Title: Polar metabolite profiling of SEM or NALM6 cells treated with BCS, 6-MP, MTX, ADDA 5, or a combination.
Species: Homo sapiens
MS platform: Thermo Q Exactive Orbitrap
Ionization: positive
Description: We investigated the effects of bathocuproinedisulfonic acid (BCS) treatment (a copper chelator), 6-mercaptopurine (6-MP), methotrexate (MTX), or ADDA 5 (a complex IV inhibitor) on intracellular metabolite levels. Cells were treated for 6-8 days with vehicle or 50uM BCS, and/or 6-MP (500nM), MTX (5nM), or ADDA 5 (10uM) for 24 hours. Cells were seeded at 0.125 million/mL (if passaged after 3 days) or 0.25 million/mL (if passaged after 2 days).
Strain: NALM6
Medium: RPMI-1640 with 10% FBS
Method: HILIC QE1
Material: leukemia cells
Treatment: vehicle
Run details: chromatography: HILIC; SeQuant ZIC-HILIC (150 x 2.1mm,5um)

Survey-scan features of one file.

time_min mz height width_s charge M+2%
3.42 188.091 4.0e5 35 - -
3.42 166.090 3.9e5 35 - -
3.42 97.076 3.3e5 14 - -
3.42 245.095 3.1e5 45 - -
3.42 403.118 3.0e5 29 - -
3.42 367.059 2.6e5 51 - -
3.42 268.092 2.4e5 64 - -
3.42 378.169 2.1e5 65 - -
3.42 412.936 1.8e5 35 - -
3.42 241.064 1.8e5 62 - -
3.42 168.104 1.6e5 11 - -
3.42 317.097 1.1e5 13 - -
3.44 257.087 2.9e5 16 - -
3.44 166.108 2.9e5 10 - -
3.47 113.075 4.2e5 16 - -
3.47 420.956 2.9e5 52 - -
3.47 278.113 2.1e5 38 - -
3.47 246.097 1.8e5 8 - -
3.47 216.100 1.6e5 25 - -
3.47 113.107 1.3e5 14 - -
3.47 256.129 1.3e5 25 - -
3.50 109.076 3.5e5 19 - -
3.50 124.097 2.7e5 16 - -
3.50 161.082 2.3e5 22 - -
3.50 178.049 2.1e5 72 - -
3.50 411.944 1.8e5 41 - -
3.50 356.167 1.4e5 41 - -
3.52 131.034 7.5e5 11 - -
3.52 841.949 6.0e5 25 1 -
3.52 170.092 2.8e5 24 - -
3.52 172.079 2.6e5 21 - -
3.52 491.983 2.6e5 37 - -
3.52 233.113 2.4e5 32 - -
3.52 359.054 2.0e5 29 - -
3.52 348.064 1.9e5 54 - -
3.52 288.107 1.7e5 16 - -
3.52 257.050 1.6e5 19 - -
3.55 158.096 1.9e5 195 - -
3.55 124.104 1.1e5 16 - -
3.58 218.138 4.9e5 16 - -
3.58 227.048 4.7e5 11 - -
3.58 167.094 4.0e5 17 - -
3.58 446.010 3.7e5 30 - -
3.58 342.027 3.7e5 17 - -
3.58 257.094 3.6e5 13 - -
3.58 217.106 2.1e5 17 - -
3.58 381.170 2.1e5 65 - -
3.58 252.107 1.8e5 13 - -
3.58 136.112 1.8e5 105 - -
3.58 302.106 1.7e5 19 - -
3.58 298.103 1.5e5 38 - -
3.58 113.023 1.4e5 11 - -
3.58 445.144 1.3e5 13 - -
3.58 286.057 1.3e5 13 - -
3.58 248.102 1.3e5 25 - -
3.58 244.088 1.1e5 11 - -
3.60 124.124 3.2e5 25 - -
3.63 147.055 1.1e5 22 - -
3.65 140.034 9.4e5 14 - -
3.65 305.302 5.0e5 29 - -
3.65 345.118 4.1e5 30 - -
3.65 324.017 3.6e5 22 - -
3.65 537.191 2.0e5 64 - -
3.65 434.100 1.8e5 14 - -
3.65 233.078 1.6e5 17 - -
3.65 170.044 1.5e5 13 - -
3.65 290.122 1.2e5 13 - -
3.65 229.154 1.1e5 14 - -
3.65 84.508 9.6e4 19 - -
3.68 114.055 5.7e5 21 - -
3.68 154.049 5.5e5 21 - -
3.68 155.045 5.3e5 54 - -
3.68 241.154 5.1e5 19 - -
3.68 237.086 4.8e5 19 - -
3.68 259.128 3.0e5 32 - -
3.68 230.065 2.8e5 52 - -
3.68 445.945 2.1e5 19 - -
3.68 326.134 1.7e5 35 - -
3.68 181.060 1.3e5 19 - -
3.68 174.127 9.2e4 8 - -
3.71 139.050 8.6e5 25 - -
3.71 284.069 7.8e5 43 - -
3.71 424.026 3.0e5 25 - -
3.71 181.990 2.0e5 70 - -
3.71 349.978 1.7e5 60 - -
3.73 540.037 2.2e5 32 - -
3.73 112.087 2.1e5 41 - -
3.76 238.089 2.4e5 83 - -
3.76 680.479 1.8e5 60 - -
3.76 150.127 1.6e5 116 - -
3.76 283.092 1.5e5 21 - -
3.76 191.066 1.3e5 25 - -
3.76 228.232 1.1e5 21 - -
3.76 326.106 1.1e5 10 - -
3.79 122.096 8.9e5 158 - -
3.79 287.123 6.6e5 60 - -
3.79 86.060 4.7e5 25 - -
3.79 217.081 4.7e5 19 - -
3.79 199.071 4.0e5 21 - -
3.79 281.099 3.2e5 17 - -
